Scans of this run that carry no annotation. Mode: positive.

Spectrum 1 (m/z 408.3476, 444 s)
251.0448		999
391.3390		732
195.1199		331
392.3428		276
252.0483		187
133.0838		115
177.1095		77
285.2780		66
196.1248		45
393.3488		45
197.2269		40
153.0664		37

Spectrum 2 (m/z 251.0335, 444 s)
233.0346		999
152.0594		763
153.0670		559
215.0222		322
249.1460		279
168.0493		258
207.0527		236
139.0440		226
154.0726		204
105.0348		183

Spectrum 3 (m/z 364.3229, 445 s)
347.3138		999
151.0947		788
133.0838		342
141.1621		159
348.3137		159
244.1023		127
286.2748		123
195.0699		119
357.6974		115
152.0990		96
243.0923		96
318.9248		96
327.2261		96
194.9544		92
117.0850		88
153.0994		88
184.0965		88
279.9058		88
165.0786		84
178.9988		84
327.0679		84
127.1475		80

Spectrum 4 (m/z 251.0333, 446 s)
233.0362		999
152.0597		990
153.0643		555
175.0124		342
151.0667		296
136.9734		231
145.0649		222
218.0635		213
95.0481		203
154.0726		203
215.0208		203
128.0728		194
152.0801		194
188.0341		194
207.0185		194
141.9402		185
160.0346		185
210.0731		176
227.9066		166
169.0545		157

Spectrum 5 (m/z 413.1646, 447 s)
273.0254		999
274.0293		102
227.1278		90
395.3591		84
177.0870		74
252.0450		66
273.1421		56
213.1589		52
273.2070		52
253.0412		50
178.0900		48
165.1298		46
135.0779		44
254.0577		44
105.0661		42
138.9268		42
314.0435		42
411.3645		42
291.0312		40
315.2638		40
352.1721		40
396.3344		40

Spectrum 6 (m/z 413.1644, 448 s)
273.0255		999
274.0304		201
177.0912		50
253.0469		43
291.0366		35
409.0773		35
270.0679		33
201.1063		31
257.1855		31
336.4172		31
112.0818		30
117.0655		30
204.1760		30
292.0334		30
336.2276		30
354.7363		30
395.3649		30

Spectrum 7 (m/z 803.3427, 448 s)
413.1822		999
414.1860		266
251.0446		192
273.0249		110
252.0472		75
391.2019		50
415.1884		48
431.1862		43
392.2030		33

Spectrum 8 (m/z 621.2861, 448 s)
233.0765		999
417.1870		670
177.0928		366
360.9153		341
516.7500		317
295.1470		305
378.2070		305
461.1936		305
201.1222		280
377.2159		280
105.0324		268
234.0807		268
309.2807		268
313.9484		268
460.1652		268
476.3670		268
506.8549		268
399.1724		256
109.0983		244
231.0609		244
255.1522		244
309.9839		244

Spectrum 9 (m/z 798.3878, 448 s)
251.0444		999
391.2006		345
413.1820		199
252.0488		109
392.2010		100
233.0331		51
481.2682		32

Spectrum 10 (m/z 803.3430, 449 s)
413.1830		999
414.1859		243
251.0443		112
391.2033		51
415.1902		48
252.0467		36
392.2052		35

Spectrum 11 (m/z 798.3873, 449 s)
251.0449		999
391.2004		430
413.1825		241
392.2039		184
252.0470		140
269.0556		34

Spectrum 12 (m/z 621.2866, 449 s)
233.0775		999
177.0865		867
111.0417		450
417.1841		439
414.1811		340
545.0906		296
183.9453		274
390.0505		274
618.2927		274
279.1210		252
419.1880		252
105.0317		241
123.0426		241
106.0350		231
173.1239		231
188.9977		231
298.8700		231
418.1901		231
481.1553		231
618.4548		231
213.1125		220
481.3093		220

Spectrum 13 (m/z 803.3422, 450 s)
413.1824		999
414.1858		246
251.0449		101
252.0490		63
392.2063		56
415.1940		47
431.1925		38

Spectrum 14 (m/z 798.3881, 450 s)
251.0452		999
391.2017		428
413.1818		228
252.0491		137
392.2027		134

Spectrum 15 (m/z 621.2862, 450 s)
233.0754		999
105.0323		642
417.1870		547
177.0898		476
377.1921		380
448.2253		333
548.7943		309
618.7845		285
617.2869		277
234.0846		269
111.0445		261
123.0411		246
147.0689		246
618.2809		246
601.3228		238
97.1001		230
378.1912		230
179.0971		214
341.9181		214
500.2632		214
275.0711		206
201.1103		198

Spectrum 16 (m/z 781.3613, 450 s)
251.0440		999
252.0484		172
391.1990		132
392.2044		100
215.0230		71
467.2679		48
337.0983		44
152.0580		43
153.0665		39
265.1666		34
233.0374		32

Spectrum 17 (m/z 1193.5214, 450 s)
413.1822		999
177.0889		767
377.1947		579
803.3804		522
201.1104		494
273.0261		494
273.1670		401
255.1570		352
401.2143		351
801.4285		269
414.1849		233
804.3798		229
473.2729		208
1177.6096		194
129.0522		172
111.0421		166
178.0929		150
1001.5281		144
1178.6123		137
183.1006		118
777.4032		117
577.2978		104

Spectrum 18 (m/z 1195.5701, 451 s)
413.1833		999
201.1107		817
177.0885		762
803.3775		460
377.1931		456
401.2136		447
273.0268		443
577.2946		298
414.1848		297
273.1681		290
804.3838		264
255.1564		241
601.3195		201
801.4265		192
473.2752		188
183.0995		181
178.0918		172
1177.6171		158
111.0430		152
777.4097		146
402.2172		126
977.5046		120

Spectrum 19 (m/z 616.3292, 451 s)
377.1942		999
177.0886		652
378.1983		254
257.0687		218
111.0417		200
601.3240		177
599.3369		172
201.1106		154
105.0311		144
178.0908		123
548.2872		103
265.0836		100
273.1631		100
500.7477		90
106.0365		87
448.2348		87
500.2578		87
406.2346		85
251.0341		82
401.2159		82
600.3433		80
275.0780		77

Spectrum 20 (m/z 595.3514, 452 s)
377.1924		999
505.2225		755
253.1997		682
202.1102		658
273.1610		658
271.0424		634
271.1963		585
545.4017		585
162.9019		560
164.1426		560
401.1223		560
428.2487		560
105.0294		536
223.1335		536
274.1674		536
333.3248		536
558.4188		536
101.0578		512
142.0705		512
257.0771		487
277.1813		487
287.1902		487

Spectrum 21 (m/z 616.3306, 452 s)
377.1920		999
177.0891		334
378.1932		301
599.3271		200
129.0511		160
105.0338		156
123.0426		149
111.0422		127
183.1050		124
600.3503		124
379.1946		116
613.4333		116
121.0658		109
178.1012		109
337.0961		109
133.0865		105
405.2368		105
531.8959		102
278.1188		98
275.0809		94
377.2646		94
453.8198		87

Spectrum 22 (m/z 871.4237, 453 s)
481.2648		999
341.1071		374
482.2683		238
185.1103		206
365.1391		119
196.9932		108
570.2831		87
121.1030		80
157.8464		80
243.0905		80
261.1383		80
395.3259		80
146.9772		77
291.0814		77
403.0120		77
417.1877		77
133.0980		73
481.3398		73
221.1954		70
265.8890		70
274.1346		70
361.0060		70

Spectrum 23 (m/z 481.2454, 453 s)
341.1091		999
461.3646		652
101.0598		586
384.3506		543
245.1407		521
261.1480		521
178.9960		500
227.1219		500
349.3127		500
353.2140		500
141.1138		478
221.1334		478
443.3224		478
463.4081		478
121.0986		456
229.0134		456
436.0851		456
466.3874		456
479.3768		456
149.0987		434
233.0796		434
365.1316		413

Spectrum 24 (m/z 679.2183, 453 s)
365.1333		999
337.1032		539
366.1355		238
338.1031		198
677.4395		46
367.1411		44
199.1394		36
290.9051		34
676.3973		32
190.1693		31
529.2536		31

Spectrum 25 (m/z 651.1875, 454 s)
337.1035		999
338.1067		267
261.1069		116
262.1114		85
648.3420		62
186.9859		54
439.3754		50
339.1048		48
647.3476		46
619.8235		44
286.9444		42
611.9046		42
196.9933		41
199.1309		41
614.4548		41
396.2831		39
539.0316		39
609.2174		39
383.3689		37
427.3195		37
624.8677		37
365.1371		35

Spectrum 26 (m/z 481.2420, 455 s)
141.1149		999
341.1096		883
443.1886		790
479.3420		767
318.8181		697
215.1433		651
115.9647		581
448.9581		581
251.0499		558
478.8395		558
190.1611		534
301.0877		534
112.0848		511
332.6610		511
479.2747		511
175.0968		488
305.1584		488
309.2730		488
478.4567		488
257.2239		465
262.1804		465
266.0318		465

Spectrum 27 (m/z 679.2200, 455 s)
365.1333		999
337.1028		467
366.1334		267
338.1049		110
367.1418		36

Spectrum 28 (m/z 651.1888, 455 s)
337.1020		999
261.1078		238
338.1071		201
648.3494		90
262.1115		66
263.1162		61
647.3380		53
339.1051		48
179.0067		43
378.1202		40
649.3495		40
98.0329		39
165.0482		39
259.0959		39
353.3112		39
451.3625		39
310.1906		37
337.0303		35
486.3780		35
211.1696		34
277.1317		34
455.2824		34

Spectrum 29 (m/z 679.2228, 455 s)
365.1337		999
337.1031		698
366.1378		206
338.1009		178
676.4439		46
209.0772		34
363.2004		34
227.1818		31
624.5894		31
161.1331		30

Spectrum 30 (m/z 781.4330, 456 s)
251.0443		999
779.4213		722
337.0996		492
251.1412		461
456.2321		384
750.5177		369
125.0955		353
213.1213		338
233.0356		338
447.1947		338
510.3210		338
689.4643		338
425.1112		323
517.1706		323
520.3585		323
271.0523		307
618.2852		307
696.4079		307
105.0682		292
239.0037		292
258.1845		292
391.2065		292

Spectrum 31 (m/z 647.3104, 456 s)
337.1024		999
261.1071		298
338.1039		191
528.3889		128
433.1051		89
527.3900		89
626.8722		89
185.1310		85
283.1079		85
354.2498		85
164.0790		81
239.0795		81
241.2157		81
371.1626		81
91.0535		78
142.9333		78
295.2173		78
151.0325		74
178.1220		74
254.1719		74
295.1797		74
117.0892		71

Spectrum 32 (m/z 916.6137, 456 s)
789.9913		999
677.9765		733
321.9260		623
309.2777		474
247.9318		460
545.9641		389
319.9280		285
453.9457		260
565.9595		253
250.9093		246
339.9384		246
259.9368		227
433.9394		227
229.9169		221
310.2812		221
340.9323		208
256.9656		201
451.9498		195
808.0000		182
251.0424		175
365.1392		169
461.9284		169

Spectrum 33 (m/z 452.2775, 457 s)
177.0893		999
105.0310		255
178.0920		234
313.2347		143
129.0525		109
413.1821		71
435.2763		58
241.1786		54
123.0429		49
201.1095		45
101.0599		42
106.0375		38
314.2392		35

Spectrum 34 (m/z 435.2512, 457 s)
177.0883		999
105.0317		337
178.0917		194
129.0515		140
251.0445		100
123.0470		84
201.1109		84
313.2326		82
175.0178		64
391.2018		64
252.0368		61
279.2041		61
296.1540		59
163.0746		56
134.1046		54
147.0616		54
433.2623		54
213.9696		51
314.2409		51
111.0439		49
433.1381		49
106.0374		41

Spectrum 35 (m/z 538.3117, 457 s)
199.1674		999
177.0889		812
377.1916		476
200.1715		361
400.2693		162
105.0310		144
378.2093		123
399.2692		119
279.1609		105
109.8430		97
141.0226		97
123.0404		94
328.2119		94
261.1094		87
457.3377		83
337.2383		79
496.2491		79
141.1100		76
264.9561		76
321.9282		76
135.0802		72
310.2852		72

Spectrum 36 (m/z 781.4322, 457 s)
779.4194		999
337.1871		737
590.7366		573
709.4088		573
659.4567		524
710.4458		491
225.0830		475
295.0943		442
215.0208		426
441.3028		426
365.1303		409
577.1357		409
655.3456		409
256.9720		393
511.2766		393
109.0963		377
243.9344		377
261.1094		377
328.2624		377
555.3973		360
660.4751		360
284.9440		344

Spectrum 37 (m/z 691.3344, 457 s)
571.4166		999
572.4139		722
239.0836		680
377.1931		583
177.0860		486
365.1315		472
590.4370		458
383.1314		430
413.1852		403
559.2554		361
611.3833		361
269.2321		347
441.1608		347
101.0578		333
229.1458		333
282.1051		333
508.4362		333
269.8589		319
319.0524		319
105.0702		305
218.2455		305
297.1608		305

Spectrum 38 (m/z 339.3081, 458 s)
337.1019		999
321.3134		147
121.0996		49
303.3033		49
153.1255		46
163.0756		45
139.1097		44
109.1015		43
167.1382		42
125.0945		41
252.2350		32
111.1148		31

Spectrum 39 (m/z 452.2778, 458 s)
177.0897		999
413.1821		224
105.0327		166
313.2329		102
141.1089		73
323.1423		58
147.1147		52
385.1813		48
219.1393		46
273.0264		46
299.2104		46
141.1573		44
435.3382		44
101.0590		42
112.0840		42
129.0552		42
200.1394		42
241.1722		42
255.1967		42
277.2145		40
365.1354		40
433.2127		40

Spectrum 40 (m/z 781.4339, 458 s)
779.4100		999
201.1126		516
309.2773		417
455.2204		417
441.2067		373
660.4688		340
509.2863		329
655.3339		296
699.5270		296
199.1141		274
337.0996		274
524.3436		274
300.2258		263
613.4204		263
215.1305		252
731.3926		252
117.0871		242
395.1363		242
395.2865		242
742.4946		242
202.1131		231
340.9690		231

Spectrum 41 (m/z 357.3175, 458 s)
163.0736		999
105.0324		287
321.3103		132
303.3035		97
237.2154		90
135.1126		70
227.1955		67
241.2095		67
177.1634		65
181.1560		63
355.2827		63
165.1555		58
265.2524		58
123.1110		55
322.3190		51
185.1535		49
157.1254		48
251.2377		46
129.0926		44
153.1239		44
164.0765		44
163.1457		42

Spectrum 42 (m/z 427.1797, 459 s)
273.0268		999
325.2903		251
252.9752		190
274.0288		190
105.0694		170
191.1907		163
276.2171		163
205.1090		156
257.2399		156
273.0626		156
390.2039		156
203.1037		150
292.0370		150
93.0698		143
136.1244		143
232.0382		143
251.1697		143
424.1978		143
177.1654		136
190.1749		136
261.1834		136
276.7116		136

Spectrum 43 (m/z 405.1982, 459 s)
251.0447		999
252.0445		137
152.0630		123
385.2924		114
253.0543		102
365.1331		91
195.1198		85
386.2825		85
153.0736		79
215.0209		79
377.0231		79
221.1512		70
233.0388		70
271.2292		70
133.0109		64
140.9826		64
369.2959		64
334.2439		61
167.8286		58
203.2000		58
275.1297		58
294.9476		58

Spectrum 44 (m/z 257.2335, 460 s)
103.1054		999
117.1277		655
99.1083		425
95.1247		402
215.2647		402
167.1944		390
219.2762		390
111.0042		368
149.1775		356
169.2093		299
177.2223		299
98.1368		287
237.2534		287
145.1633		276
188.2272		276
196.2274		276
93.0952		253
101.0938		253
109.1350		253
139.1498		241
163.2125		241
181.2120		241

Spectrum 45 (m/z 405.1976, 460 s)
251.1229		999
252.1286		144
233.1054		120
195.1843		85
95.0801		79
234.2248		79
121.1041		73
152.1067		70
266.2489		70
153.1157		67
169.1206		67
313.2238		67
168.1047		64
403.3751		64
171.1306		62
207.2010		62
343.3170		62
154.1188		59
168.0234		59
337.2099		59
252.1576		56
319.2457		56

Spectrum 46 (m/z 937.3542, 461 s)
480.4793		999
365.3623		892
293.1828		820
133.1775		785
177.1972		785
329.3066		785
219.1953		714
595.3921		714
934.2045		714
105.1019		678
347.3357		678
515.5899		678

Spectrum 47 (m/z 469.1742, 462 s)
177.2009		999
105.0988		898
275.2520		577
439.4381		408
379.3424		373
380.3405		306
361.3221		291
257.2294		272
178.2065		247
428.4763		233
457.4653		218
123.1223		209
466.6646		199
427.4643		165
201.2368		160
271.1992		160
259.2491		141
141.1448		131
147.1232		126
255.3148		121
324.3271		121
400.4560		121

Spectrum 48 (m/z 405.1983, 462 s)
251.2026		999
252.2128		140
152.1550		125
233.1797		78
269.2228		78
153.1626		76
96.1155		62
163.1751		62
215.1566		54
132.1765		52
168.1614		52
150.1784		50
175.1235		47
382.4474		47
141.1779		45
171.1273		45
375.4285		45
337.3164		38

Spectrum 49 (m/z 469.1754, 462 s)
177.2001		999
379.3446		495
105.0975		386
201.2356		386
275.2516		300
178.2027		277
427.4678		245
361.3290		204
385.3544		200
239.2094		186
123.1198		177
439.4388		168
257.2304		163
428.4744		163
450.6803		154
433.4285		141
457.4538		141
449.6618		132
101.1237		127
185.1223		118
421.4349		118
133.1684		114

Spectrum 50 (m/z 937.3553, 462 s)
487.5017		999
251.2180		861
697.7054		758
177.1988		723
253.8126		723
633.7053		723
485.9923		689
934.2147		689
508.4796		655
794.7830		655

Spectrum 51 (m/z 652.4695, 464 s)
337.2088		999
338.2117		245
309.3749		92
635.6703		73
339.2191		71
227.1985		54
409.4604		42
293.2878		40
417.4661		40
261.1921		37
365.2627		37
151.1585		35
303.3228		35
499.5123		35
117.1263		33
303.2847		33
310.3763		33
395.3561		33
425.3606		33
528.1773		33
605.9348		33
636.6548		33

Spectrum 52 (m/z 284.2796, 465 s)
265.2489		999
247.2407		843
123.1134		635
191.1765		541
135.1137		489
209.1850		468
143.1064		437
121.1004		416
181.1570		416
153.1248		406
248.2498		385
266.2529		343
167.1380		333
163.1440		323
102.0938		291
141.1250		281
149.1337		281
185.1527		281
129.0918		250
136.1186		250
158.1139		250
199.1689		250

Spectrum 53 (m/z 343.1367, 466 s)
163.0732		999
105.0326		308
164.0768		111
106.0348		67
339.2151		54
327.0749		43
199.1394		42
321.2153		36
125.0555		35
183.0970		35
229.9502		35
167.1441		33
264.2125		33
284.3001		33
340.2190		33

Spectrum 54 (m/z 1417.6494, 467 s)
1414.7684		999
377.1954		732
201.1102		705
177.0895		666
1413.7540		627
401.2186		522
402.2162		509
1415.7627		477
1412.7723		457
799.3834		353
1199.5831		353
273.1623		340
511.2478		333
601.3173		320
1041.5270		314
105.0322		268
202.1164		268
256.1601		255
802.4303		255
801.4205		235
946.4473		229
896.4893		216

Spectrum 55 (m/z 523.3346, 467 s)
521.2111		999
309.2812		219
283.1729		122
521.3621		105
133.1027		80
451.4725		69
105.0328		67
211.0958		67
95.0830		64
314.2798		64
395.7255		64
415.2978		64
261.1385		61
236.1631		58
239.1473		58
319.3865		58
483.3267		58
267.2168		55
310.2817		55
315.2736		55
354.3211		55
218.1664		53

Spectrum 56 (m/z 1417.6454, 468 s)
177.0891		999
1413.7571		770
1414.7589		614
377.1912		433
1412.7506		331
401.2126		307
1415.7498		295
945.4374		289
201.1069		271
183.0992		217
203.1150		217
402.2175		205
473.2724		186
475.2831		168
601.3243		168
383.2074		156
403.2318		156
117.0656		150
394.2319		150
166.8025		144
105.0336		138
130.0536		138

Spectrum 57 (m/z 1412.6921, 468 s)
201.1101		999
401.2151		580
377.1902		521
177.0880		448
111.0424		353
601.3127		345
402.2199		316
255.1566		309
801.4163		309
583.3098		279
273.1604		250
577.2939		242
183.0985		191
129.0534		184
165.0896		184
237.1485		184
1402.4545		184
403.2358		169
505.2408		169
563.2783		169
874.5109		169
1041.5153		162

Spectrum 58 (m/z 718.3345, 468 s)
177.0872		999
716.3565		599
365.1364		506
377.1936		493
337.1013		453
709.8528		373
370.2135		333
228.0608		320
312.2881		293
345.1249		293
403.1999		293
117.0936		280
283.2614		280
493.3483		280
178.0955		266
401.2660		266
406.3558		266
600.2754		266
699.4665		266
709.9058		266
302.2031		253
375.2494		253

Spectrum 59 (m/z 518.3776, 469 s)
313.2699		999
245.1367		909
227.1269		550
177.0890		546
483.3628		449
484.3679		314
228.1255		232
246.1361		232
178.0896		180
377.1988		172
105.0330		165
481.3569		161
515.3743		153
243.1226		131
314.2814		116
353.2141		116
232.1775		105
189.1125		97
361.2253		97
97.1005		94
224.0492		94
125.0955		90

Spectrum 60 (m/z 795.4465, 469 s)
119.0855		999
405.2664		999
337.1015		922
618.3248		884
198.0327		846
483.3210		846
509.3021		846
146.9893		807
261.1416		807
308.8929		807
461.3561		807
554.0911		807
587.2869		807
753.0255		807
793.6426		807
129.0511		768
181.1163		768
342.2773		768
406.1434		768
482.3219		768
669.3474		768
111.0424		730

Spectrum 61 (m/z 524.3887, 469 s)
521.2126		999
479.3904		938
522.2148		913
522.3525		828
283.1721		755
365.1317		426
239.1575		341
521.3408		317
498.4796		304
93.0679		292
170.0172		292
365.3178		292
476.6710		292
113.0163		280
193.1178		280
287.2813		280
249.1383		268
279.8192		268
327.1971		256
417.1270		256
506.4256		256
520.5219		256

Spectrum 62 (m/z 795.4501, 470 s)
337.0989		999
273.1710		524
793.5536		402
365.1329		390
477.2934		390
524.2936		366
669.3390		341
792.5539		341
105.0290		317
367.2965		317
577.2913		317
737.3623		305
469.2367		292
597.3367		292
182.0520		280
274.1741		280
307.1726		280
482.3044		280
763.5480		280
791.5044		280
111.0434		268
130.0536		268

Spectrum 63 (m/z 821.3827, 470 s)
617.2954		999
177.0873		584
599.2917		576
817.3917		390
618.3180		381
577.3079		347
105.0314		339
377.1929		339
527.2186		322
579.3064		288
819.5380		271
477.2397		262
600.2822		254
281.1910		246
619.3041		237
578.2997		229
599.3387		229
682.2738		229
277.2211		220
800.4197		220
165.9767		212
288.0704		212

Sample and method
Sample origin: Homo sapiens
MS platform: maXis
Sample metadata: material: skin swab
Study: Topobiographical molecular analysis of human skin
